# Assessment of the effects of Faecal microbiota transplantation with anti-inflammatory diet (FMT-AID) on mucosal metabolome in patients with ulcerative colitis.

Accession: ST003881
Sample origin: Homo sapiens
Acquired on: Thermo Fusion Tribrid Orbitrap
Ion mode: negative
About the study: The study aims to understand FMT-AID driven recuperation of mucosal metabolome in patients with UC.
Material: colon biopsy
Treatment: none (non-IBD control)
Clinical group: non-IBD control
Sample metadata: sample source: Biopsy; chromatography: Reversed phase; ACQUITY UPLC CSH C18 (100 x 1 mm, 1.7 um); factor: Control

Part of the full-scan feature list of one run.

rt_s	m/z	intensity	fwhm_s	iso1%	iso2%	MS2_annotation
13	89.0243	2.3e6	14	-	-
15	112.9855	1.5e6	14	-	-	C2F3O2-
15	116.9284	1.4e6	12	-	-
19	91.0035	2.3e6	5	-	-
20	89.0243	2.2e6	17	-	-
24	116.9284	1.4e6	19	-	-
26	91.0035	2.4e6	29	-	-
27	158.9784	3.6e6	7	-	-
27	178.9778	3.6e5	10	-	-
29	115.9207	6.3e5	9	-	-
29	304.9098	4.7e5	7	-	-
29	148.9497	4.3e5	7	-	-
29	175.9686	3.1e5	7	-	-
29	275.9064	3.1e5	7	-	-
31	158.9786	1.1e7	7	12	15
31	272.9595	7.3e6	7	30	29
31	174.9562	5.5e6	7	3	1
31	288.9371	4.0e6	7	-	-
31	402.9178	1.4e6	5	-	-
31	130.9836	1.2e6	7	12	13
31	386.9403	8.4e5	5	-	-
31	304.9144	6.4e5	7	-	-
31	356.9248	4.4e5	7	-	-
31	340.9471	4.2e5	7	-	-
32	112.9855	5.0e6	5	7	7
32	226.9663	4.4e6	7	11	14
32	294.9540	2.0e6	5	-	-
32	378.9164	1.6e6	9	-	-
32	362.9418	1.5e6	5	-	-
32	242.9434	1.4e6	7	4	-
32	310.9293	1.3e6	5	-	-
32	128.9595	8.7e5	7	-	-
32	408.9348	4.3e5	5	-	-
34	394.8909	9.6e5	10	-	-
36	112.9855	1.7e7	7	2	1
36	264.9351	4.5e6	7	-	-
36	248.9610	3.9e6	7	-	-
36	348.8968	3.2e6	7	-	-
36	332.9228	2.8e6	7	-	-
36	280.9091	2.8e6	7	-	-
36	180.9732	2.0e6	7	-	-
36	416.8845	1.9e6	7	-	-
36	432.8584	1.7e6	7	-	-
36	364.8707	1.7e6	7	-	-
36	484.8720	1.7e6	7	-	-
36	316.9487	1.3e6	7	-	-
36	196.9472	1.3e6	7	-	-
36	400.9104	1.2e6	7	-	-
36	296.8830	8.6e5	7	-	-
38	128.9596	6.6e6	7	2	7
38	173.1045	7.3e5	7	-	-
38	212.9212	3.7e5	5	-	-
40	225.0618	5.0e7	7	8	1
40	145.0620	1.3e7	5	-	-
40	140.0118	7.6e6	7	-	-
40	179.0562	6.7e6	5	7	-
40	104.0353	3.3e6	5	-	-
40	207.9994	2.2e6	7	-	-
40	154.0622	1.6e6	7	-	-	histidine, C6H9N3O2 [M-H]-
40	131.0462	1.3e6	5	-	-
40	223.9738	8.1e5	7	-	-
41	214.0488	6.5e6	7	-	-	C5H13NO6P-
41	302.1016	5.8e6	9	8	-	C9H21NO8P-
41	228.0643	5.3e6	7	6	-
41	118.0509	2.8e6	5	-	-	C4H9NO3 [M-H]-
41	168.0431	2.2e6	7	-	-	C4H11NO4P-
41	381.1110	2.0e6	5	-	-
41	237.0917	1.7e6	9	8	-
41	126.0031	1.7e6	7	-	-
41	242.0802	1.2e6	7	-	-
41	397.1155	1.1e6	5	-	-
41	293.0430	1.0e6	5	-	-
41	323.0785	9.3e5	5	-	-
41	320.0758	9.1e5	7	11	-
41	125.0105	8.0e5	7	-	-
41	329.1125	6.1e5	5	-	-
41	287.0655	4.1e5	5	-	-
43	146.0458	1.5e8	7	6	1	C5H9NO4 [M-H]-
43	128.0353	1.4e7	5	5	-
43	293.0670	5.0e6	5	5	-
43	292.0706	3.6e6	5	-	-
43	337.0741	3.2e6	5	-	-
43	336.0777	3.0e6	5	-	-
43	102.0560	2.6e6	7	-	-
43	205.0517	2.2e6	7	-	-
43	380.0848	2.0e6	5	-	-
43	403.1495	1.8e6	7	-	-
43	172.0423	1.5e6	5	-	-
43	381.0812	1.4e6	5	-	-
43	260.0565	1.3e6	5	-	-
43	315.0816	1.2e6	5	-	-
43	249.0590	1.1e6	5	-	-
43	259.0603	9.6e5	5	-	-
43	291.0742	8.7e5	5	-	-
43	214.0337	7.3e5	7	-	-
43	331.0555	6.6e5	5	-	-
43	309.0170	5.5e5	5	-	-
43	309.0474	5.0e5	7	-	-
43	301.0659	3.6e5	5	-	-
43	168.0278	3.4e5	7	-	-
